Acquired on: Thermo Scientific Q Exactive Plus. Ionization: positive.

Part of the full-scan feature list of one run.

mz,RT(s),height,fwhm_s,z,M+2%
421.7936,842,2.5e6,3,-,-
369.2608,842,1.6e6,2,-,-
676.4259,842,1.1e6,5,1,-
283.2242,842,9.7e5,5,-,-
402.2895,842,7.8e5,3,-,-
702.4975,842,5.8e5,5,-,-
557.3951,842,5.8e5,5,2,-
432.3240,842,4.8e5,5,-,-
468.3525,843,3.2e6,4,1,-
730.4936,843,1.5e6,5,1,-
506.3785,843,1.4e6,8,2,-
388.7898,843,1.2e6,3,-,-
228.2321,843,8.6e5,3,-,-
649.4485,843,8.1e5,6,-,-
462.3346,843,5.7e5,5,2,-
411.1798,843,3.0e6,2,-,-
632.3997,843,2.0e6,3,1,-
781.5273,843,1.6e6,3,1,-
658.4726,843,8.2e5,5,-,-
380.2766,843,7.8e5,3,-,-
535.3809,843,5.5e5,6,2,-
320.2793,844,2.0e6,3,-,-
614.4465,844,1.1e6,5,1,-
564.2949,844,8.2e5,3,-,-
100.1119,844,7.5e5,130,-,-
588.3734,845,2.9e6,3,1,-
737.5010,845,2.9e6,3,1,-
263.2368,845,2.7e6,3,-,-
253.2525,845,1.6e6,4,-,-
605.4224,845,1.6e6,5,-,-
570.4203,845,1.6e6,4,1,-
218.1188,845,1.4e6,3,2,-
81.3929,845,1.4e6,2,-,-
394.2035,845,1.0e6,4,1,34
642.4767,845,1.0e6,4,-,-
641.4720,845,9.9e5,3,-,-
440.3215,845,7.4e5,4,2,-
715.5197,845,6.9e5,3,-,-
513.3681,845,6.7e5,5,2,-
593.3289,845,6.5e5,3,-,-
81.3917,845,5.2e5,3,-,-
429.2819,845,4.8e5,2,-,-
818.5817,846,2.6e6,8,1,-
561.3965,846,1.9e6,5,-,-
693.4746,847,3.6e6,3,1,-
558.4474,847,2.3e6,5,-,-
671.4930,847,1.1e6,2,1,-
539.4142,847,9.7e5,5,-,-
549.3023,847,7.2e5,5,-,-
544.3469,847,3.5e6,3,1,7
380.3000,847,1.5e6,5,1,-
484.3656,847,1.1e6,8,2,-
507.3677,847,1.0e6,6,2,-
491.3552,847,6.1e5,5,2,-
529.3811,847,5.1e5,5,2,-
485.3560,848,1.9e6,6,2,-
774.5552,848,5.4e5,3,-,-
514.4208,849,3.0e6,5,-,-
627.4665,849,2.1e6,3,1,-
200.2005,849,1.9e6,3,-,-
514.3761,849,7.6e5,5,-,-
665.4225,849,5.7e5,2,1,-
711.5046,849,4.6e5,8,2,-
524.3712,849,4.5e5,9,-,-
463.3418,850,2.7e6,3,2,-
182.9850,850,2.1e6,21,-,-
505.2759,850,2.1e6,3,-,-
829.6872,850,1.9e6,4,1,-
730.5295,850,1.7e6,3,1,-
394.3154,850,1.6e6,4,1,-
463.3769,850,1.2e6,5,1,-
399.2710,850,9.3e5,4,-,-
689.4922,850,6.9e5,8,2,-
744.5082,850,9.3e5,6,1,-
621.3959,850,7.6e5,3,-,-
667.4778,850,7.3e5,6,2,-
443.8066,850,4.7e5,3,-,-
441.3289,851,3.0e6,4,2,-
686.5035,851,2.8e6,3,1,-
482.3679,851,1.8e6,12,-,-
864.6230,851,5.4e5,3,-,-
165.0907,852,3.4e6,5,1,-
438.3419,852,2.0e6,5,1,-
820.5972,852,1.8e6,4,1,-
584.4723,852,1.6e6,3,-,-
614.4458,852,1.3e6,6,-,-
419.3160,852,1.0e6,3,-,-
658.4727,852,9.9e5,6,-,-
577.3703,852,9.3e5,4,-,-
97.4244,852,7.8e5,6,-,-
410.8023,852,7.0e5,2,-,-
816.5650,852,6.6e5,7,1,-
443.2972,852,5.3e5,11,-,-
340.2844,852,5.2e5,3,-,-
486.3610,852,5.0e5,7,-,-
564.4033,852,4.5e5,6,-,-
570.4199,853,1.7e6,5,-,-
470.3500,853,1.6e6,6,2,-
645.4660,853,8.1e5,7,2,-
128.1432,853,7.2e5,98,-,-
